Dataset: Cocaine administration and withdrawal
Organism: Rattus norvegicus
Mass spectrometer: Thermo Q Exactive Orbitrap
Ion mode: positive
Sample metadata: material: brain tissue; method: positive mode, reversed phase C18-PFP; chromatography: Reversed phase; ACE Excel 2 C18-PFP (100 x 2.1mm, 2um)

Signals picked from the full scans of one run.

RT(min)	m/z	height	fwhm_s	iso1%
6.03	281.7	5.0e4	5	-
6.03	313.0	4.8e4	12	-
6.03	286.2	4.4e4	6	-
6.03	299.0	4.2e4	5	-
6.03	533.3	3.8e4	6	-
6.03	302.8	3.7e4	4	-
6.03	285.0	3.6e4	8	-
6.03	227.0	3.6e4	3	-
6.03	249.0	3.6e4	3	-
6.03	438.2	3.3e4	4	-
6.03	302.2	3.2e4	4	-
6.03	552.2	3.2e4	11	-
6.03	304.0	3.1e4	3	-
6.03	336.9	3.1e4	3	-
6.03	247.0	3.0e4	6	-
6.03	390.3	3.0e4	5	-
6.03	298.1	2.9e4	11	-
6.03	293.1	2.8e4	5	-
6.03	388.1	2.7e4	19	-
6.03	191.2	2.7e4	20	-
6.04	412.1	5.2e4	2	-
6.04	287.0	4.5e4	11	-
6.04	262.2	4.4e4	4	-
6.04	258.9	4.3e4	4	-
6.04	641.3	4.2e4	10	-
6.04	320.8	3.8e4	4	-
6.04	281.2	3.0e4	8	-
6.04	324.9	3.0e4	6	-
6.04	538.0	2.8e4	7	-
6.04	356.2	2.7e4	7	-
6.04	230.9	3.6e4	8	-
6.04	306.3	3.0e4	6	-
6.04	354.9	2.8e4	5	-
6.06	243.0	3.5e4	2	-
6.06	233.1	3.0e4	10	-
6.06	571.8	2.9e4	3	-
6.06	402.2	2.9e4	19	-
6.06	417.2	2.8e4	5	-
6.06	537.3	2.7e4	8	-
6.07	638.3	8.5e4	10	-
